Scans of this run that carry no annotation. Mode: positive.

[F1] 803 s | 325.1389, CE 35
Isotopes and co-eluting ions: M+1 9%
Tall (above 25% of base peak): m/z 146.106 268.190 269.235 307.789
Short (below 5%): m/z 306.368 306.979

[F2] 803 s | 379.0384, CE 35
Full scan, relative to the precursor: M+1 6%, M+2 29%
Tall (above 25% of base peak): m/z 310.133 311.025

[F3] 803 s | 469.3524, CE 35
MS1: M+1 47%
Tall (above 25% of base peak): m/z 307.104 354.103 376.854 381.058 427.678 438.692 450.985 452.078 460.281
Medium (5-25%): m/z 235.106 289.951 337.148 378.815 441.297

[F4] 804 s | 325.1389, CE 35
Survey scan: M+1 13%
Tall (above 25% of base peak): m/z 146.151 268.205 269.211 307.983
Medium (5-25%): m/z 307.259

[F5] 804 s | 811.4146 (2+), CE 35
Tall (above 25% of base peak): m/z 680.571 736.628
Medium (5-25%): m/z 666.118 679.815 722.650 728.138 737.450 788.147 793.318 1065.514 1066.490 1164.561 1165.596
Short (below 5%): m/z 1221.563

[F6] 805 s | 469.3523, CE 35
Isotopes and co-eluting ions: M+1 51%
Tall (above 25% of base peak): m/z 307.213 308.143 351.690 355.781 394.078 412.204 425.007 427.058 451.002
Medium (5-25%): m/z 308.995 315.083 340.147 372.072 455.097

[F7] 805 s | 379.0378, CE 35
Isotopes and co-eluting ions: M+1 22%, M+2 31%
Tall (above 25% of base peak): m/z 310.035 310.997

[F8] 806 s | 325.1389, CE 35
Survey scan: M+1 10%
Tall (above 25% of base peak): m/z 146.105 268.217 269.205 307.988
Medium (5-25%): m/z 307.348
Short (below 5%): m/z 306.738

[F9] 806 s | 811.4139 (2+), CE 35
Tall (above 25% of base peak): m/z 680.233 736.413 737.037
Medium (5-25%): m/z 665.806 666.526 680.968 722.752 788.351 793.587 802.007 1065.302 1066.415 1164.550 1165.524

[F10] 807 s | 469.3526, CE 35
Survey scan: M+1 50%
Tall (above 25% of base peak): m/z 307.133 340.181 409.136 440.756 441.538 451.139
Medium (5-25%): m/z 179.186 258.980 315.138 317.133 389.803 412.249 419.109 425.049

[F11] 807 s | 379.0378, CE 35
Tall (above 25% of base peak): m/z 309.956 310.953

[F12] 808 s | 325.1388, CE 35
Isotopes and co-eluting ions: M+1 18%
Tall (above 25% of base peak): m/z 146.117 268.154 307.947
Medium (5-25%): m/z 269.216 307.163
Short (below 5%): m/z 306.127

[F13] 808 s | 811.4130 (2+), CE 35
Tall (above 25% of base peak): m/z 679.829 680.511 736.317 737.022
Medium (5-25%): m/z 666.114 722.535 723.329 727.935 788.230 793.147 794.024 1065.517 1164.566 1165.550

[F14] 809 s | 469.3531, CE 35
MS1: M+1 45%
Tall (above 25% of base peak): m/z 307.911 340.125 412.397 427.730 450.981 452.104
Medium (5-25%): m/z 175.015 320.217 351.701 394.169 413.948 433.224 449.401 459.941

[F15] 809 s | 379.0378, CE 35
Tall (above 25% of base peak): m/z 309.997 310.977

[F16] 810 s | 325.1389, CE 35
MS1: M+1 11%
Tall (above 25% of base peak): m/z 146.109 307.770
Medium (5-25%): m/z 268.188 269.218 306.843

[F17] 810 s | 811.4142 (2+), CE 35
Tall (above 25% of base peak): m/z 680.202 736.246 736.987
Medium (5-25%): m/z 666.226 681.086 723.141 788.181 788.906 793.651 801.696 1066.509 1164.540 1165.500 1221.656

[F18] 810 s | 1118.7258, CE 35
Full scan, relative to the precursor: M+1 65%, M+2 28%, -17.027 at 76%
Tall (above 25% of base peak): m/z 668.225

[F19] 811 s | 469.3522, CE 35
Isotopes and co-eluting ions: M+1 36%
Tall (above 25% of base peak): m/z 308.154 451.185
Medium (5-25%): m/z 193.190 245.023 246.762 340.055 369.712 401.112 412.305 413.291 425.777 427.922 452.303 461.328

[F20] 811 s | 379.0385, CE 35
Tall (above 25% of base peak): m/z 310.008 310.991

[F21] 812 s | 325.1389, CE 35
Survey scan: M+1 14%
Tall (above 25% of base peak): m/z 146.111 307.858
Medium (5-25%): m/z 268.104 269.142 307.144
Short (below 5%): m/z 306.353

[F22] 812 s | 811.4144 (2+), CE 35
Tall (above 25% of base peak): m/z 680.328 736.832
Medium (5-25%): m/z 666.522 722.719 788.557 1066.525 1164.551 1165.554 1222.557
Short (below 5%): m/z 681.449 723.563 728.024 793.187 1065.549

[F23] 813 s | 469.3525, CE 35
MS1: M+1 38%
Tall (above 25% of base peak): m/z 307.076 308.281 413.172
Medium (5-25%): m/z 337.246 340.070 363.246 367.225 374.455 394.267 418.165 423.043 427.976 451.098 452.491

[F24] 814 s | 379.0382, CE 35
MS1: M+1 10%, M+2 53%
Tall (above 25% of base peak): m/z 310.011 310.983

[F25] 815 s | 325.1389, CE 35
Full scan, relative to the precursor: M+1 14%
Tall (above 25% of base peak): m/z 146.133 307.815
Medium (5-25%): m/z 268.218 269.251 306.835

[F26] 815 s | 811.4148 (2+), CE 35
Tall (above 25% of base peak): m/z 679.804 680.627 736.361 737.028 788.140
Medium (5-25%): m/z 666.049 722.703 793.606 801.844 1065.477 1164.539 1165.534 1221.509 1222.510

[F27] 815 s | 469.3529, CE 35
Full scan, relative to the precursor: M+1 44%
Tall (above 25% of base peak): m/z 179.130 307.196 308.107 340.094 451.152
Medium (5-25%): m/z 213.217 251.233 276.201 322.120 335.878 387.960 428.132 432.993 457.675

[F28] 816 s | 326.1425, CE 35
Tall (above 25% of base peak): m/z 146.097 147.149 269.229 270.210 282.051 308.132 309.025
Medium (5-25%): m/z 194.240 213.081 233.165 268.074
Short (below 5%): m/z 280.015 304.232 306.748

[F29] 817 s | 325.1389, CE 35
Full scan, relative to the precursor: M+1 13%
Tall (above 25% of base peak): m/z 146.106 268.214 307.867
Medium (5-25%): m/z 269.306 307.079
Short (below 5%): m/z 306.337

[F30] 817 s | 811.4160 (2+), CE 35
Tall (above 25% of base peak): m/z 680.171 736.717 737.487
Medium (5-25%): m/z 666.192 680.985 722.653 728.090 788.239 788.963 1065.554 1066.496 1164.470 1165.517 1222.626

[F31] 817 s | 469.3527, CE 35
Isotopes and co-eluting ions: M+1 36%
Tall (above 25% of base peak): m/z 198.182 307.197 337.071 339.885 353.004 359.107 367.000 423.030 433.184 444.730 451.181 459.782
Medium (5-25%): m/z 349.907 394.421

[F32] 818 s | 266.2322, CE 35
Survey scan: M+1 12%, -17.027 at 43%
Tall (above 25% of base peak): m/z 201.961 237.942 251.053
Medium (5-25%): m/z 166.120 174.066 192.154 222.129 224.991 239.141 248.235 249.137 250.145
Short (below 5%): m/z 224.130 257.824

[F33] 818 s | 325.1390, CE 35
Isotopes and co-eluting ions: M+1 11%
Tall (above 25% of base peak): m/z 268.193 307.741
Medium (5-25%): m/z 269.314

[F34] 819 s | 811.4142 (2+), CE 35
Tall (above 25% of base peak): m/z 680.106 736.621
Medium (5-25%): m/z 666.471 680.989 722.377 723.073 737.409 787.761 788.521 793.155 1164.566 1165.612 1221.586 1222.539

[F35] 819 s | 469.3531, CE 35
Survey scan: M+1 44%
Tall (above 25% of base peak): m/z 307.154 387.862 432.092 451.048
Medium (5-25%): m/z 243.183 306.086 308.324 319.292 323.080 340.192 359.107 368.832 397.087 452.273

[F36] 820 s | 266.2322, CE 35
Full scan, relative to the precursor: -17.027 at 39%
Tall (above 25% of base peak): m/z 202.040 237.962 251.085
Medium (5-25%): m/z 166.056 173.962 203.196 206.263 220.152 222.245 223.063 239.061 248.129 250.245 259.841

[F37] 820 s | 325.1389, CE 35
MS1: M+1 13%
Tall (above 25% of base peak): m/z 146.088 307.943
Medium (5-25%): m/z 268.177 307.062
Short (below 5%): m/z 269.259

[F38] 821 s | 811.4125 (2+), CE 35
Tall (above 25% of base peak): m/z 680.167 736.693
Medium (5-25%): m/z 666.151 681.010 722.678 737.446 788.253 789.074 793.165 794.023 801.914 1065.517 1164.545 1165.616

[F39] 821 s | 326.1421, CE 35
Tall (above 25% of base peak): m/z 146.077 147.161 269.175 308.909
Medium (5-25%): m/z 268.126 270.239 282.022 308.259

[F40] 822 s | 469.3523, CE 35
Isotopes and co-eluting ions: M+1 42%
Tall (above 25% of base peak): m/z 290.921 307.336 360.853 394.133 407.071 423.003 428.327 451.094 455.238
Medium (5-25%): m/z 294.172 357.154 380.388 409.433 433.316

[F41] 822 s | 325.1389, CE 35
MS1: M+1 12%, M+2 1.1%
Tall (above 25% of base peak): m/z 146.088 307.792
Medium (5-25%): m/z 306.671

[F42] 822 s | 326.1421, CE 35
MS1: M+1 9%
Tall (above 25% of base peak): m/z 146.143 147.109 308.219 308.927
Medium (5-25%): m/z 268.140 269.238 307.269

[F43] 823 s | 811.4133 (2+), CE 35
Tall (above 25% of base peak): m/z 680.136 736.648
Medium (5-25%): m/z 666.077 681.009 722.704 737.477 788.118 788.867 793.232 1065.540 1164.554 1165.568 1221.599 1222.563

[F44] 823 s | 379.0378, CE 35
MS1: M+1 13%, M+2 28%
Tall (above 25% of base peak): m/z 309.992 310.962

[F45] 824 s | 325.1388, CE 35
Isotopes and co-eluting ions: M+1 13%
Tall (above 25% of base peak): m/z 146.137 307.887
Short (below 5%): m/z 268.243 306.155 306.842

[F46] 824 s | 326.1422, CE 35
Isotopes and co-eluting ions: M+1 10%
Tall (above 25% of base peak): m/z 146.120 147.085 269.107 308.919
Medium (5-25%): m/z 268.179 270.134 282.070 308.101
Short (below 5%): m/z 285.234 306.033 307.101

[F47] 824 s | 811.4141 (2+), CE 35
Tall (above 25% of base peak): m/z 680.112 736.627
Medium (5-25%): m/z 666.189 680.987 723.104 737.453 787.858 788.509 793.698 1065.547 1164.578 1165.590 1221.558 1222.617

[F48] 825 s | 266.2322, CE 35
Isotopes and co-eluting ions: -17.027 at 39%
Tall (above 25% of base peak): m/z 202.020 237.928 248.199 251.062
Medium (5-25%): m/z 166.059 167.107 173.961 192.235 203.001 222.832 239.094 249.108 250.031 255.068

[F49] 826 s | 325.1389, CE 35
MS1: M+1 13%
Tall (above 25% of base peak): m/z 146.098 307.883
Medium (5-25%): m/z 268.304 307.011
Short (below 5%): m/z 269.329

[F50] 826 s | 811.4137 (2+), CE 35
Tall (above 25% of base peak): m/z 680.170 736.368 737.026
Medium (5-25%): m/z 666.146 681.055 722.755 788.278 793.215 1065.493 1066.438 1164.513 1165.550 1221.585 1222.630

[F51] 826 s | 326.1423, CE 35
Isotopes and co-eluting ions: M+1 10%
Tall (above 25% of base peak): m/z 147.158 268.212 269.170 270.253 282.037
Medium (5-25%): m/z 146.145 309.244
Short (below 5%): m/z 212.066 213.072 215.065 233.075 284.081 285.184 298.221

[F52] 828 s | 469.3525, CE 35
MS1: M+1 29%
Tall (above 25% of base peak): m/z 307.087
Medium (5-25%): m/z 261.005 324.948 333.354 335.090 340.260 378.850 398.194 404.992 409.303 423.060 438.340 444.430 451.538

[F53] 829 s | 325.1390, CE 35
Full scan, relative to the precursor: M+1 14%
Tall (above 25% of base peak): m/z 146.110 268.186 269.202 307.907
Medium (5-25%): m/z 306.961

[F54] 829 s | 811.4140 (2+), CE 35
Tall (above 25% of base peak): m/z 680.197 736.764 737.526
Medium (5-25%): m/z 666.487 681.018 722.853 788.521 793.586 1065.582 1066.517 1164.734 1165.621 1166.554 1222.587

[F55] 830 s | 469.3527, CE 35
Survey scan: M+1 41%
Tall (above 25% of base peak): m/z 234.078 245.015 290.122 307.199 329.223 335.062 350.874 369.233 407.160 411.776 423.131 445.729 451.025 460.718

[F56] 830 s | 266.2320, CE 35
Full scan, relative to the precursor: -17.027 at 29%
Tall (above 25% of base peak): m/z 202.035 238.060 248.088 249.189 251.074
Medium (5-25%): m/z 166.022 192.102 206.167 222.112 224.223 225.090 230.119 239.062 254.790

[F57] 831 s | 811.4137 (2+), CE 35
Tall (above 25% of base peak): m/z 680.190 736.721
Medium (5-25%): m/z 666.116 681.027 722.749 737.540 788.187 789.020 793.584 801.779 1065.607 1164.496 1165.546 1222.599

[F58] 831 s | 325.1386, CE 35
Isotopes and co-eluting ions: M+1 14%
Tall (above 25% of base peak): m/z 146.145 268.149 269.156 307.878
Medium (5-25%): m/z 306.912
Short (below 5%): m/z 212.159 305.692

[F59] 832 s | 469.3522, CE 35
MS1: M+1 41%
Tall (above 25% of base peak): m/z 292.333 307.211 335.016 380.808 450.918
Medium (5-25%): m/z 227.222 260.973 321.046 332.236 366.140 412.262 423.157 441.121 452.305

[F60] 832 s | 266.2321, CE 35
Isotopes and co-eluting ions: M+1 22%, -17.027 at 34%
Tall (above 25% of base peak): m/z 201.978 238.028 251.095
Medium (5-25%): m/z 166.035 167.058 193.037 210.096 223.069 248.079 249.142 250.005
Short (below 5%): m/z 145.029 173.952 205.861

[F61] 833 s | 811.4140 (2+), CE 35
Tall (above 25% of base peak): m/z 680.120 736.682
Medium (5-25%): m/z 665.772 666.420 680.969 722.369 723.102 737.527 788.029 788.691 793.186 1164.521 1165.587 1221.564

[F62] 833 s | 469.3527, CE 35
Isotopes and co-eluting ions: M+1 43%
Tall (above 25% of base peak): m/z 239.297 305.235 335.296 388.869 427.957 450.896 452.359
Medium (5-25%): m/z 263.221 307.093 308.140 367.090 425.046 426.325 442.161

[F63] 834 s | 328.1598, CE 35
Tall (above 25% of base peak): m/z 149.163 310.767
Medium (5-25%): m/z 166.038 284.108 309.834

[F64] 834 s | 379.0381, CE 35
Tall (above 25% of base peak): m/z 310.122 311.024

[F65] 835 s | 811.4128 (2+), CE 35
Tall (above 25% of base peak): m/z 679.841 680.535 736.627 737.473
Medium (5-25%): m/z 666.221 722.684 788.144 788.991 793.674 1065.398 1066.417 1164.631 1165.625 1222.592

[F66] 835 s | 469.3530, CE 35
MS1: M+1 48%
Tall (above 25% of base peak): m/z 148.129 307.326 317.930 334.882 350.769 395.929 405.812 407.139 422.746 438.020 451.271 452.075 457.728 460.338

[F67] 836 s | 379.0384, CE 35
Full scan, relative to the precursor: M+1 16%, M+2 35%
Tall (above 25% of base peak): m/z 309.999 311.003

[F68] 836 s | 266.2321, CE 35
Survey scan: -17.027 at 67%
Tall (above 25% of base peak): m/z 201.924 237.968 248.120 249.059
Medium (5-25%): m/z 145.120 167.061 174.054 192.026 202.988 222.882 224.970 250.079 250.994 256.994

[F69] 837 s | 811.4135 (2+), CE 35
Tall (above 25% of base peak): m/z 680.119 736.608
Medium (5-25%): m/z 666.163 680.977 722.709 737.501 787.841 788.582 793.510 801.848 1065.477 1164.539 1165.556
Short (below 5%): m/z 1221.573

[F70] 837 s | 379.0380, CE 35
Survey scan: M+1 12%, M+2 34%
Tall (above 25% of base peak): m/z 309.989 311.011

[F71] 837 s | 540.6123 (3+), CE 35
Tall (above 25% of base peak): m/z 736.726
Medium (5-25%): m/z 327.458 379.167 491.541 498.372 525.570
Short (below 5%): m/z 278.845 411.608 516.380 680.044

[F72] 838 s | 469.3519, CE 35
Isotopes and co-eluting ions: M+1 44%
Tall (above 25% of base peak): m/z 136.089 241.100 297.051 303.301 305.015 307.217 373.159 420.008 427.943 451.191 460.476
Medium (5-25%): m/z 235.094 321.164 426.271

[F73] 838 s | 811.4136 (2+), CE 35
Tall (above 25% of base peak): m/z 679.819 680.522 736.383 737.065
Medium (5-25%): m/z 666.087 722.791 788.168 793.644 801.745 1066.478 1164.502 1165.591 1221.593 1222.602

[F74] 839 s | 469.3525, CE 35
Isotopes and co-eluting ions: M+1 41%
Tall (above 25% of base peak): m/z 284.938 352.973 371.104 451.399
Medium (5-25%): m/z 260.780 307.177 343.291 352.348 403.162 405.780 411.183 426.822 433.240 459.741

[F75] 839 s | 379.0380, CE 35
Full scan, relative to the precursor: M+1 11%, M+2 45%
Tall (above 25% of base peak): m/z 310.024 310.966

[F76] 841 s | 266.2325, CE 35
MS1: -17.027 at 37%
Tall (above 25% of base peak): m/z 202.069 237.984 248.154 249.030 251.113
Medium (5-25%): m/z 145.015 166.163 167.085 173.933 203.143 224.197 225.081 239.035 250.061

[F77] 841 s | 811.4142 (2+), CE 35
Tall (above 25% of base peak): m/z 680.174 736.686 737.587
Medium (5-25%): m/z 665.965 666.671 681.011 723.046 788.516 793.348 1065.516 1066.534 1164.579 1165.601 1221.604

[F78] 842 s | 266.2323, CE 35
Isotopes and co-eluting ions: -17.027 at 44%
Tall (above 25% of base peak): m/z 202.131 238.001
Medium (5-25%): m/z 166.049 173.986 222.942 225.105 239.068 247.976 248.997 250.071 250.979
Short (below 5%): m/z 220.057 224.197 239.991

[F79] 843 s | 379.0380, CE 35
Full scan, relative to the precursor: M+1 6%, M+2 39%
Tall (above 25% of base peak): m/z 309.998 310.971

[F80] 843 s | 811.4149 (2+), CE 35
Tall (above 25% of base peak): m/z 680.109 736.704
Medium (5-25%): m/z 666.141 680.920 722.693 728.031 737.456 788.317 789.065 793.643 1066.467 1164.474 1165.515 1166.491

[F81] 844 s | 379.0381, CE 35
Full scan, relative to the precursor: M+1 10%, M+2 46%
Tall (above 25% of base peak): m/z 309.950 310.966

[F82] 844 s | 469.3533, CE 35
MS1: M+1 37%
Tall (above 25% of base peak): m/z 231.162 306.859 371.066 422.763 441.859 451.287 460.423
Medium (5-25%): m/z 279.203 321.273 330.317 356.859 406.003 425.378 448.851

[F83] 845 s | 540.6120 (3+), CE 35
Tall (above 25% of base peak): m/z 491.603 497.840 736.665
Medium (5-25%): m/z 345.463 351.056 449.115 483.084 509.085 510.074 523.168 525.899 704.558 737.393 791.397

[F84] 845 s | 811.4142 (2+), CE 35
Tall (above 25% of base peak): m/z 680.448 736.355 736.979
Medium (5-25%): m/z 666.153 679.800 722.661 728.023 788.188 788.898 793.627 1065.452 1066.442 1164.497 1165.530

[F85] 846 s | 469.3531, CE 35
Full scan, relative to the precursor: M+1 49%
Tall (above 25% of base peak): m/z 306.694 307.296 360.969 369.198 378.973 397.257 435.947 439.409 448.425 450.875 452.092 455.220 460.755
Medium (5-25%): m/z 280.996

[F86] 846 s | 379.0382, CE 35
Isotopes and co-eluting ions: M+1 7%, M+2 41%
Tall (above 25% of base peak): m/z 309.991 310.992

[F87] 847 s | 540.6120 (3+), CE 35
Tall (above 25% of base peak): m/z 379.205 497.101 522.574 523.229 527.313 736.440
Medium (5-25%): m/z 328.274 378.183 421.111 443.449 511.575 525.886 934.485 1222.102

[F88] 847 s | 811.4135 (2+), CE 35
Tall (above 25% of base peak): m/z 680.129 736.618
Medium (5-25%): m/z 666.570 680.986 722.673 737.562 787.890 788.510 793.213 1065.466 1164.527 1165.632 1221.565 1222.560

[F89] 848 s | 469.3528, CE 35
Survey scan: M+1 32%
Tall (above 25% of base peak): m/z 251.022 307.269 335.011 354.768 371.139 384.325 425.031 439.028 451.120
Medium (5-25%): m/z 239.238 304.276 350.353 409.741 427.900

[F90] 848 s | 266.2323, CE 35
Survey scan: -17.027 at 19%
Tall (above 25% of base peak): m/z 201.999 238.038 248.246 249.001 251.087
Medium (5-25%): m/z 166.046 167.147 203.109 219.862 238.920 250.111
Short (below 5%): m/z 174.042 175.037 222.056

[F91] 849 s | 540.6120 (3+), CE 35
Tall (above 25% of base peak): m/z 337.328 378.252 379.345 404.827 421.324 481.340 736.394
Medium (5-25%): m/z 159.182 166.191 327.245 361.217 523.697 672.467 680.015

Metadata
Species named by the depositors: Brassica oleracea var. capitata
MS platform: LTQ-FT (Thermo Fisher Scientific)
Run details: cultivar: Teruyoshi; tissue: leaf; organism: Brassica oleracea var. capitata
Study: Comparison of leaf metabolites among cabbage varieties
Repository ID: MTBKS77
